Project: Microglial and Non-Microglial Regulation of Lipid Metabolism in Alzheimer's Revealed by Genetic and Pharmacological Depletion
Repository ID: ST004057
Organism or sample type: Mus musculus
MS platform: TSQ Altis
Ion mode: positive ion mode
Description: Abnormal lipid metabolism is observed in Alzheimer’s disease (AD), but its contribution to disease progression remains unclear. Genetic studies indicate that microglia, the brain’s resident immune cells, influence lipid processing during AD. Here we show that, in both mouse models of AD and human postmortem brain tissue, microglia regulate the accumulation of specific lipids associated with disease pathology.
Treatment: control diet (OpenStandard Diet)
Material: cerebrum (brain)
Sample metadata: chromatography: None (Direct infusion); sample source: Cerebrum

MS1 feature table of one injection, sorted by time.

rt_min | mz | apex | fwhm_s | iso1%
5.05 | 982.9 | 2.0e5 | 273 | -
5.05 | 987.1 | 1.9e5 | 249 | 82
5.05 | 690.9 | 1.4e5 | 247 | -
5.05 | 904.3 | 1.3e5 | 246 | -
5.05 | 636.3 | 9.5e4 | 244 | -
5.06 | 713.5 | 3.5e5 | 248 | -
5.06 | 826.2 | 3.1e5 | 245 | -
5.06 | 931.0 | 2.6e5 | 252 | -
5.06 | 928.7 | 2.4e5 | 262 | -
5.06 | 946.0 | 2.4e5 | 247 | -
5.06 | 607.0 | 1.5e5 | 246 | -
5.06 | 952.4 | 1.4e5 | 247 | -
5.06 | 948.4 | 1.0e5 | 245 | -
5.08 | 691.5 | 4.0e5 | 289 | -
5.08 | 673.7 | 4.0e5 | 6 | -
5.08 | 700.7 | 3.9e5 | 250 | -
5.08 | 822.6 | 3.4e5 | 247 | -
5.08 | 900.6 | 3.0e5 | 248 | -
5.08 | 702.1 | 2.7e5 | 247 | -
5.08 | 610.0 | 2.4e5 | 8 | -
5.08 | 932.7 | 2.1e5 | 256 | -
5.08 | 967.6 | 2.0e5 | 256 | -
5.08 | 964.5 | 1.9e5 | 253 | 73
5.08 | 913.2 | 1.5e5 | 247 | -
5.09 | 625.4 | 5.0e5 | 282 | -
5.09 | 653.5 | 4.0e5 | 251 | -
5.09 | 909.5 | 3.0e5 | 247 | -
5.09 | 997.8 | 2.3e5 | 264 | -
5.09 | 972.9 | 1.9e5 | 8 | -
5.09 | 960.9 | 1.9e5 | 269 | -
5.09 | 917.4 | 1.8e5 | 246 | -
5.09 | 638.2 | 1.6e5 | 30 | -
5.10 | 641.4 | 3.3e5 | 263 | -
5.10 | 890.1 | 2.2e5 | 10 | -
5.10 | 994.5 | 1.7e5 | 7 | -
5.12 | 673.4 | 4.4e5 | 253 | -
5.12 | 907.7 | 3.2e5 | 261 | -
5.12 | 635.5 | 2.7e5 | 260 | -
5.12 | 906.7 | 2.7e5 | 31 | -
5.12 | 931.7 | 2.2e5 | 22 | -
5.12 | 924.2 | 1.7e5 | 248 | 92
5.13 | 672.8 | 3.7e5 | 8 | -
5.13 | 704.8 | 2.4e5 | 9 | -
5.13 | 622.1 | 2.1e5 | 271 | -
5.13 | 956.6 | 2.0e5 | 252 | -
5.14 | 711.5 | 3.4e5 | 328 | -
5.14 | 859.7 | 3.3e5 | 276 | -
5.14 | 612.8 | 2.5e5 | 12 | -
5.16 | 715.6 | 5.6e5 | 270 | -
5.16 | 713.6 | 5.3e5 | 15 | -
5.16 | 707.2 | 3.4e5 | 7 | -
5.16 | 625.9 | 2.6e5 | 255 | -
5.16 | 677.8 | 2.5e5 | 6 | -
5.16 | 979.0 | 2.1e5 | 8 | -
5.16 | 664.4 | 2.0e5 | 263 | -
5.16 | 959.5 | 2.0e5 | 264 | 78
5.16 | 981.1 | 1.9e5 | 13 | -
5.16 | 993.1 | 1.8e5 | 8 | -
5.17 | 672.5 | 3.2e5 | 34 | -
5.17 | 649.4 | 3.1e5 | 252 | -
5.17 | 654.7 | 2.7e5 | 22 | -
5.17 | 609.0 | 2.3e5 | 12 | -
5.17 | 989.9 | 2.2e5 | 261 | -
5.17 | 998.3 | 1.9e5 | 10 | -
5.17 | 962.8 | 1.8e5 | 257 | -
5.17 | 977.9 | 1.7e5 | 256 | -
5.17 | 974.2 | 1.4e5 | 6 | -
5.18 | 953.8 | 2.7e5 | 265 | 76
5.18 | 967.1 | 2.2e5 | 26 | -
5.18 | 951.2 | 1.6e5 | 269 | -
5.20 | 899.7 | 5.5e5 | 256 | -
5.20 | 923.2 | 1.9e5 | 10 | -
5.20 | 943.3 | 1.8e5 | 11 | -
5.21 | 826.7 | 4.3e5 | 257 | -
5.21 | 674.7 | 3.4e5 | 6 | -
5.21 | 912.0 | 2.3e5 | 6 | -
5.21 | 877.3 | 2.2e5 | 254 | -
5.21 | 941.3 | 2.1e5 | 3 | -
5.21 | 996.3 | 1.8e5 | 257 | -
5.21 | 711.9 | 1.8e5 | 10 | -
5.21 | 939.3 | 1.5e5 | 4 | -
5.22 | 668.4 | 3.9e5 | 259 | -
5.22 | 972.4 | 2.3e5 | 5 | -
5.22 | 999.0 | 2.1e5 | 258 | -
5.22 | 993.2 | 1.7e5 | 19 | -
5.24 | 874.6 | 2.5e5 | 55 | -
5.24 | 608.5 | 2.3e5 | 8 | -
5.24 | 626.7 | 2.1e5 | 8 | -
5.24 | 909.3 | 1.8e5 | 7 | -
5.25 | 965.8 | 2.7e5 | 25 | 72
5.25 | 964.7 | 2.2e5 | 12 | -
5.25 | 971.5 | 2.1e5 | 265 | -
5.25 | 638.6 | 2.0e5 | 10 | -
5.26 | 877.8 | 3.1e5 | 259 | -
5.26 | 851.0 | 2.1e5 | 7 | -
5.26 | 994.9 | 2.0e5 | 21 | -
5.26 | 958.1 | 2.0e5 | 9 | -
5.26 | 990.3 | 1.7e5 | 10 | -
5.28 | 708.6 | 4.0e5 | 31 | -
5.28 | 905.4 | 1.8e5 | 6 | -
5.29 | 747.1 | 3.0e5 | 6 | -
5.29 | 919.7 | 2.6e5 | 26 | -
5.29 | 954.5 | 1.7e5 | 9 | -
5.29 | 651.0 | 1.6e5 | 6 | -
5.29 | 634.1 | 1.1e5 | 6 | -
5.30 | 936.2 | 2.8e5 | 8 | -
5.30 | 946.1 | 2.1e5 | 7 | -
5.30 | 992.6 | 1.8e5 | 262 | -
5.32 | 951.7 | 2.5e5 | 14 | -
5.32 | 970.9 | 2.3e5 | 38 | -
5.33 | 824.2 | 2.6e5 | 6 | -
5.33 | 620.1 | 1.9e5 | 17 | -
5.33 | 976.2 | 1.9e5 | 16 | -
5.33 | 981.8 | 1.9e5 | 22 | -
5.34 | 860.2 | 2.7e5 | 6 | -
5.34 | 712.9 | 2.5e5 | 12 | -
5.34 | 931.2 | 2.1e5 | 8 | -
5.34 | 957.3 | 2.0e5 | 6 | -
5.34 | 991.3 | 1.4e5 | 7 | -
5.36 | 635.1 | 2.5e5 | 8 | -
5.36 | 944.3 | 1.9e5 | 8 | -
5.37 | 902.7 | 2.5e5 | 36 | -
5.37 | 727.1 | 2.5e5 | 6 | -
5.37 | 690.3 | 1.9e5 | 4 | -
5.37 | 972.5 | 1.6e5 | 7 | -
5.38 | 640.9 | 2.2e5 | 6 | -
5.40 | 707.1 | 2.8e5 | 15 | -
5.40 | 932.0 | 2.5e5 | 19 | -
5.40 | 924.7 | 2.3e5 | 291 | -
5.40 | 953.1 | 2.0e5 | 10 | -
5.40 | 970.2 | 2.0e5 | 26 | -
5.40 | 677.8 | 1.9e5 | 11 | -
5.41 | 665.5 | 2.3e5 | 275 | -
5.41 | 948.9 | 2.2e5 | 13 | -
5.41 | 986.8 | 2.0e5 | 273 | -
5.41 | 920.3 | 1.8e5 | 11 | -
5.42 | 824.6 | 3.6e5 | 293 | -
5.42 | 922.7 | 2.4e5 | 22 | -
5.42 | 905.2 | 1.9e5 | 5 | -
5.44 | 633.5 | 4.7e5 | 272 | -
5.44 | 641.2 | 3.1e5 | 17 | -
5.44 | 934.7 | 2.2e5 | 279 | -
5.44 | 623.0 | 2.2e5 | 14 | -
5.44 | 990.4 | 2.1e5 | 22 | -
5.44 | 949.4 | 2.1e5 | 8 | -
5.44 | 976.8 | 1.6e5 | 17 | -
5.45 | 927.6 | 3.6e5 | 14 | -
5.45 | 945.7 | 3.1e5 | 24 | -
5.45 | 667.2 | 2.3e5 | 14 | -
5.45 | 966.1 | 2.2e5 | 26 | -
5.45 | 637.1 | 2.1e5 | 7 | -
5.45 | 607.8 | 1.5e5 | 22 | -
5.46 | 710.6 | 3.6e5 | 33 | -
5.46 | 935.9 | 3.5e5 | 269 | -
5.46 | 726.6 | 3.0e5 | 277 | -
5.46 | 972.0 | 2.4e5 | 32 | -
5.46 | 902.3 | 2.0e5 | 6 | -
5.46 | 958.5 | 1.8e5 | 18 | -
5.46 | 968.2 | 1.5e5 | 7 | -
5.48 | 639.1 | 2.9e5 | 7 | -
5.48 | 943.5 | 2.3e5 | 10 | -
5.48 | 984.8 | 2.3e5 | 285 | -
5.48 | 953.5 | 1.6e5 | 6 | -
5.49 | 962.7 | 2.1e5 | 32 | -
5.49 | 964.0 | 2.1e5 | 14 | 94
5.49 | 954.5 | 1.8e5 | 10 | -
5.49 | 985.1 | 1.7e5 | 12 | -
5.50 | 778.6 | 4.3e5 | 293 | -
5.50 | 925.2 | 1.8e5 | 9 | 88
5.52 | 746.8 | 4.2e5 | 6 | -
5.52 | 703.7 | 3.2e5 | 15 | -
5.52 | 667.6 | 3.0e5 | 14 | -
5.52 | 931.6 | 2.7e5 | 12 | -
5.52 | 988.6 | 2.2e5 | 20 | -
5.52 | 939.3 | 1.9e5 | 10 | -
5.52 | 933.0 | 1.8e5 | 14 | 87
5.52 | 860.2 | 1.7e5 | 9 | -
5.52 | 666.4 | 1.6e5 | 6 | -
5.53 | 623.8 | 2.5e5 | 9 | -
5.53 | 998.9 | 2.3e5 | 22 | -
5.53 | 665.0 | 2.2e5 | 18 | -
5.53 | 979.9 | 1.8e5 | 282 | -
5.54 | 946.6 | 2.2e5 | 10 | -
5.54 | 985.9 | 2.1e5 | 22 | -
5.54 | 996.4 | 1.6e5 | 10 | -
5.56 | 749.5 | 5.0e5 | 297 | -
5.56 | 713.6 | 4.9e5 | 70 | -
5.56 | 626.5 | 4.2e5 | 346 | -
5.56 | 930.7 | 2.8e5 | 26 | -
5.56 | 619.1 | 2.5e5 | 5 | -
5.56 | 950.7 | 2.1e5 | 290 | -
5.56 | 976.2 | 1.4e5 | 8 | -
5.57 | 712.5 | 3.3e5 | 302 | -
5.57 | 852.1 | 2.4e5 | 4 | -
5.57 | 983.4 | 2.3e5 | 10 | -
5.57 | 952.3 | 2.1e5 | 15 | -
5.57 | 662.9 | 2.1e5 | 8 | -
5.57 | 981.1 | 1.7e5 | 11 | -
5.57 | 973.4 | 1.6e5 | 6 | -
5.58 | 729.3 | 4.5e5 | 6 | -
